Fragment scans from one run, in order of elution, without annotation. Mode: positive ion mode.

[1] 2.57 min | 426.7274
- MAIN PEAKS (over 10%): 120.0797; 129.1010; 181.1002; 207.1129; 230.1475; 282.1453
- OTHER PEAKS (up to 10%): 84.0801; 144.0826; 159.0766; 185.0920; 199.0249; 200.1219; 212.1397; 213.1173; 231.1324; 248.1592; 269.1655; 274.1610; 331.1950; 349.2007

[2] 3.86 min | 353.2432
- MAIN PEAKS (over 10%): 317.2216; 335.2336; 336.2359; 353.2428
- OTHER PEAKS (up to 10%): 273.2356; 274.2330; 289.2260; 307.2379; 318.2243; 337.2402

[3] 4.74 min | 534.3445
- MAIN PEAKS (over 10%): 344.2220; 362.2326; 363.2362
- OTHER PEAKS (up to 10%): 364.2372; 534.3391

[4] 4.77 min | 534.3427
- MAIN PEAKS (over 10%): 344.2188; 362.2331; 363.2386; 447.2426; 465.2535; 534.3448
- OTHER PEAKS (up to 10%): 165.0530; 297.1286; 326.2197; 364.2385; 411.2185; 429.2323; 443.2107; 448.2426; 449.2506; 466.2569; 483.2672; 532.3214

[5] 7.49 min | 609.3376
- MAIN PEAKS (over 10%): 200.9517; 609.3392
- OTHER PEAKS (up to 10%): 109.1008; 349.1682; 607.3134; 607.3850

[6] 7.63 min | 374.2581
- MAIN PEAKS (over 10%): 131.0017; 149.0100; 319.1950; 320.2040; 337.2057
- OTHER PEAKS (up to 10%): 83.0845; 93.0683; 107.0887; 111.1155; 147.1179; 175.1478; 197.1175; 338.2083; 355.2129

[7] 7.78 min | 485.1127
- MAIN PEAKS (over 10%): 485.1132
- OTHER PEAKS (up to 10%): 107.0474; 123.0409; 123.0815; 153.0897; 251.0914; 301.0537; 455.2241

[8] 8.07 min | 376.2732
- MAIN PEAKS (over 10%): 112.0268; 131.0002; 149.0114; 223.0486; 321.2093; 322.2150; 339.2208; 340.2252; 357.2302
- OTHER PEAKS (up to 10%): 81.0700; 83.0836; 93.0199; 93.0710; 95.0841; 111.1175; 121.0332; 123.1169; 135.1129; 167.0215; 179.1772; 198.1259; 244.1468; 265.2490; 339.2862; 343.2097; 358.2320

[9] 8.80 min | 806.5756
- MAIN PEAKS (over 10%): 146.9807; 184.0723; 623.5034; 747.4923; 806.5677
- OTHER PEAKS (up to 10%): 86.0966; 87.0983; 124.9994; 158.9612; 185.0770; 200.9488; 226.9512; 601.5181; 621.4821; 622.4952; 624.5076; 625.5151; 745.4792; 748.4928; 749.5029; 751.5221; 804.5526

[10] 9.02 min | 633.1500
- MAIN PEAKS (over 10%): 633.1505
- OTHER PEAKS (up to 10%): 123.0411; 125.0958; 158.9642; 200.9504; 226.8765; 226.9524; 232.9099; 269.1312; 283.0508; 292.9213; 294.9433; 319.1883; 357.0721; 399.3259; 631.4555; 631.5081

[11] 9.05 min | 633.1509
- MAIN PEAKS (over 10%): 226.9505; 633.1498
- OTHER PEAKS (up to 10%): 90.9773; 158.9639; 191.0689; 197.0758; 209.0794; 216.9221; 226.8817; 279.1177; 283.0611; 294.8683; 323.1441; 329.1572; 357.0631; 437.2012; 631.3491; 631.4293; 631.4731

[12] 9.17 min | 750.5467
- MAIN PEAKS (over 10%): 184.0724; 216.9229; 226.9520; 359.2569; 361.2737; 387.2860; 570.5204; 609.5292; 611.5413; 694.5215; 748.5267; 750.5401
- OTHER PEAKS (up to 10%): 135.1158; 146.9824; 164.0065; 185.0769; 200.9479; 218.9191; 237.1086; 279.2716; 352.8941; 362.2768; 392.2944; 571.5241; 606.5090; 705.4734; 747.5710; 747.6206

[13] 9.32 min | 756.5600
- MAIN PEAKS (over 10%): 184.0728; 756.5591
- OTHER PEAKS (up to 10%): 185.0770; 226.9492

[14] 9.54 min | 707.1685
- MAIN PEAKS (over 10%): 184.0721; 200.9522; 226.9496; 707.1681
- OTHER PEAKS (up to 10%): 90.9763; 174.9522; 185.0762; 227.9528; 564.5495; 705.5096

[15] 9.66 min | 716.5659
- MAIN PEAKS (over 10%): 164.9198; 184.0729; 200.9519; 226.9490; 232.9064; 252.2690; 264.2678; 265.2697; 282.2798; 310.9278; 378.9203; 506.4974; 518.4926; 519.4926; 536.5037
- OTHER PEAKS (up to 10%): 142.9360; 158.9609; 174.9516; 181.0848; 300.8969; 446.8056; 446.9025; 507.4928; 520.5154; 521.5128; 537.5049; 698.5552; 699.5632

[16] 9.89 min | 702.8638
- MAIN PEAKS (over 10%): 158.9639; 184.0733; 226.9513; 362.9256
- OTHER PEAKS (up to 10%): 90.9775; 123.0398; 147.0015; 200.9506; 227.9543; 294.8631; 294.9383; 326.8956; 362.8419; 430.9120

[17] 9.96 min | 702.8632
- MAIN PEAKS (over 10%): 158.9638; 184.0726; 226.9514; 362.9249
- OTHER PEAKS (up to 10%): 90.9769; 137.0564; 200.9505; 294.9398; 362.8550; 430.9133

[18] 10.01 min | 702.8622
- MAIN PEAKS (over 10%): 158.9643; 184.0730; 226.9514; 362.9251
- OTHER PEAKS (up to 10%): 90.9762; 200.9513; 216.9212; 227.9531; 291.9022; 294.9377; 339.2909; 430.9184; 671.3770

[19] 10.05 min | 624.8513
- MAIN PEAKS (over 10%): 226.9513; 622.0298; 623.0341
- OTHER PEAKS (up to 10%): 158.9630; 200.9523; 216.9234; 218.9202; 540.0093

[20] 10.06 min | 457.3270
- MAIN PEAKS (over 10%): 104.9918; 119.0064; 184.8880; 457.3239
- OTHER PEAKS (up to 10%): 137.0574; 153.0002; 185.8869; 187.0371; 252.8788; 252.9676; 253.8783; 383.2883; 384.2912; 397.3004; 423.2001; 455.2801; 455.3316

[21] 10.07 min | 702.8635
- MAIN PEAKS (over 10%): 158.9624; 184.0720; 226.9509; 362.9261
- OTHER PEAKS (up to 10%): 90.9760; 123.0409; 137.0555; 200.9518; 216.9204; 227.9563; 294.9380; 430.9169; 457.3253; 669.4622

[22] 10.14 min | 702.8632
- MAIN PEAKS (over 10%): 158.9632; 184.0739; 226.9512; 362.9257
- OTHER PEAKS (up to 10%): 90.9770; 200.9518; 216.9205; 227.9551; 294.9353; 430.9152; 569.3889

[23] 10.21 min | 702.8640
- MAIN PEAKS (over 10%): 158.9636; 184.0742; 226.9515; 362.9247
- OTHER PEAKS (up to 10%): 90.9765; 137.0579; 200.9522; 216.9210; 294.9379; 430.9117; 700.4899

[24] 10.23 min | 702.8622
- MAIN PEAKS (over 10%): 158.9633; 226.9506; 362.9272
- OTHER PEAKS (up to 10%): 90.9790; 184.0735; 200.9516; 216.9233; 227.9539; 294.9366; 430.9159; 699.4955

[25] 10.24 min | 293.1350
- MAIN PEAKS (over 10%): 90.9763; 158.9620; 237.1087
- OTHER PEAKS (up to 10%): 179.0661; 221.1132; 235.0943; 274.2008; 291.1141; 291.1530; 293.1350

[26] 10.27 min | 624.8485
- MAIN PEAKS (over 10%): 158.9638; 200.9524; 216.9221; 226.9516; 540.0055; 558.4841; 622.0298; 623.0328
- OTHER PEAKS (up to 10%): 90.9763; 218.9179; 455.9852; 477.9911; 558.0145; 559.4918

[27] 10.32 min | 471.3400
- MAIN PEAKS (over 10%): 104.9916; 200.9515; 411.3229; 471.3424
- OTHER PEAKS (up to 10%): 105.9965; 121.0606; 123.0379; 137.0553; 158.9638; 165.0543; 179.0692; 207.0964; 223.0932; 226.9521; 256.1264; 267.1177; 269.0969; 281.1375; 311.1522; 325.1620; 412.3264

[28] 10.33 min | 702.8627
- MAIN PEAKS (over 10%): 158.9633; 184.0731; 226.9510; 362.9238; 430.9129
- OTHER PEAKS (up to 10%): 90.9749; 179.0667; 195.1013; 200.9515; 216.9229; 294.9359; 699.4917

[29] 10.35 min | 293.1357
- MAIN PEAKS (over 10%): 90.9762; 123.0413; 158.9622; 179.0676; 226.9508; 237.1077
- OTHER PEAKS (up to 10%): 207.0966; 235.0958; 238.1111; 291.1562; 291.1957; 293.1338

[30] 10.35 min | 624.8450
- MAIN PEAKS (over 10%): 200.9524; 216.9223; 226.9505; 540.0057; 622.0288; 623.0298
- OTHER PEAKS (up to 10%): 90.9771; 123.0408; 158.9628; 218.9210; 352.8996; 393.9705

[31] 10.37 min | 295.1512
- MAIN PEAKS (over 10%): 90.9765; 158.9631; 179.0659; 237.1119
- OTHER PEAKS (up to 10%): 123.0426; 221.1182; 226.9486; 235.0914; 293.1317; 295.1512

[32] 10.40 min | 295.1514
- MAIN PEAKS (over 10%): 90.9766; 158.9635; 179.0658; 237.1083
- OTHER PEAKS (up to 10%): 123.0391; 226.9516; 293.1315

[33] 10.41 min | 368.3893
- MAIN PEAKS (over 10%): 162.9986; 179.0673; 195.0974; 237.1113; 368.3887
- OTHER PEAKS (up to 10%): 80.9478; 102.0927; 123.0407; 125.0201; 137.0564; 197.0760; 223.0889

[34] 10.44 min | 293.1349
- MAIN PEAKS (over 10%): 90.9764; 158.9635; 179.0674; 237.1076
- OTHER PEAKS (up to 10%): 195.0982; 205.0836; 226.9450; 235.1018; 235.1297; 291.1132; 291.1516; 293.1331

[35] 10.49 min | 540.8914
- MAIN PEAKS (over 10%): 123.0407; 158.9645; 200.9514; 209.0768; 237.1111; 256.2648
- OTHER PEAKS (up to 10%): 137.0568; 163.0712; 177.0888; 179.0683; 179.1042; 181.0846; 193.0829; 195.0988; 197.0784; 211.0927; 221.1167; 223.0906; 226.9532; 235.0901; 253.1097; 257.2706; 283.2621; 284.2971; 311.2905; 335.1826; 336.9264; 539.2762

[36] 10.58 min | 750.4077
- MAIN PEAKS (over 10%): 709.3816; 710.3849; 711.3809; 712.3846
- OTHER PEAKS (up to 10%): 216.9216; 226.9508; 713.3830

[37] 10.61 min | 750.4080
- MAIN PEAKS (over 10%): 709.3817; 710.3840; 711.3809; 712.3832
- OTHER PEAKS (up to 10%): 226.9518; 713.3849

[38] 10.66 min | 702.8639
- MAIN PEAKS (over 10%): 158.9637; 226.9510; 362.9266
- OTHER PEAKS (up to 10%): 90.9762; 216.9241; 294.9371; 430.9137

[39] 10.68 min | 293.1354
- MAIN PEAKS (over 10%): 90.9764; 158.9637; 226.9517; 237.1086
- OTHER PEAKS (up to 10%): 179.0635; 233.1129; 274.1982

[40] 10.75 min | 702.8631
- MAIN PEAKS (over 10%): 158.9636; 226.9506; 362.9257
- OTHER PEAKS (up to 10%): 90.9762; 200.9518; 227.9544; 294.9377; 430.9130

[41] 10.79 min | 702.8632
- MAIN PEAKS (over 10%): 158.9632; 226.9507; 362.9258
- OTHER PEAKS (up to 10%): 90.9765; 200.9525; 294.9391; 430.9123

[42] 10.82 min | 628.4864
- MAIN PEAKS (over 10%): 80.9477; 90.9763; 158.9633; 200.9516; 216.9231; 218.9178; 226.9495; 352.8968; 560.4999; 561.4994
- OTHER PEAKS (up to 10%): 123.0399; 132.9859; 175.0309; 179.0659; 181.0803; 195.0964; 197.0802; 209.0768; 227.9586; 237.1072; 251.1248; 253.1003; 255.1169; 288.1464; 288.9395; 354.8924; 625.3217; 625.4774

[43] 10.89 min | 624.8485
- MAIN PEAKS (over 10%): 90.9766; 158.9637; 200.9527; 216.9222; 218.9201; 226.9518; 540.0027; 622.0291; 623.0310
- OTHER PEAKS (up to 10%): 80.9470; 123.0431; 217.9254; 352.8944; 354.8949; 362.9266; 393.9775; 455.9887; 558.0179; 623.3066

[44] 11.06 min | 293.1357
- MAIN PEAKS (over 10%): 90.9768; 158.9629; 179.0661; 235.0927; 237.1066
- OTHER PEAKS (up to 10%): 123.0398; 124.0415; 195.1023; 226.9516; 291.1192; 293.1337

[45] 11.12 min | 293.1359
- MAIN PEAKS (over 10%): 90.9767; 158.9639; 237.1086
- OTHER PEAKS (up to 10%): 179.0685; 195.1013; 226.9472; 235.0953; 291.1583; 293.1360

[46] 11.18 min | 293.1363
- MAIN PEAKS (over 10%): 90.9768; 158.9630; 179.0666; 237.1105
- OTHER PEAKS (up to 10%): 123.0406; 181.0833; 226.9510; 235.0961; 235.1292; 291.1231

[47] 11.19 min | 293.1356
- MAIN PEAKS (over 10%): 90.9761; 158.9634; 179.0676; 226.9513
- OTHER PEAKS (up to 10%): 181.0835; 235.0920; 235.1299; 237.1094; 293.1338

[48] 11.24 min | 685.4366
- MAIN PEAKS (over 10%): 685.4364
- OTHER PEAKS (up to 10%): 226.9519

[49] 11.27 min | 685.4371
- MAIN PEAKS (over 10%): 685.4370
- OTHER PEAKS (up to 10%): 226.9506

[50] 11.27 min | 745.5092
- MAIN PEAKS (over 10%): 83.0604; 158.9633; 200.9527; 226.9511; 336.9279; 404.9162; 685.4360; 686.4409; 709.3849
- OTHER PEAKS (up to 10%): 84.0609; 90.9742; 123.0420; 195.0969; 198.9550; 205.0434; 209.0792; 216.9232; 231.0588; 237.1089; 251.1275; 268.9380; 270.9853; 352.9025; 362.9212; 430.9136; 437.1945; 472.9043; 743.6503

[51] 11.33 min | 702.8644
- MAIN PEAKS (over 10%): 158.9632; 226.9513; 362.9264
- OTHER PEAKS (up to 10%): 90.9766; 227.9552; 294.9397; 430.9160

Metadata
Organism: Mus musculus
Acquired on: maXis
Preparation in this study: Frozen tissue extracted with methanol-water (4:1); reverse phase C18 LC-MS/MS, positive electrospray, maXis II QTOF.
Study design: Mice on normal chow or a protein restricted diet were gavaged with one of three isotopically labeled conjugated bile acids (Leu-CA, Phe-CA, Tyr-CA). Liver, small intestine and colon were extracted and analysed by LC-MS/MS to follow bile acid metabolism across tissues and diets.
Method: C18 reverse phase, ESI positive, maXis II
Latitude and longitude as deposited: 32.88 N, 117.23 W
Sex: female
Medium: normal chow
Extract: methanol-water (4:1)
Treatment: gavage of labeled Leu-CA
Material: colon
Dataset: Isotopically Labeled Bile Acid Gavage Experiment
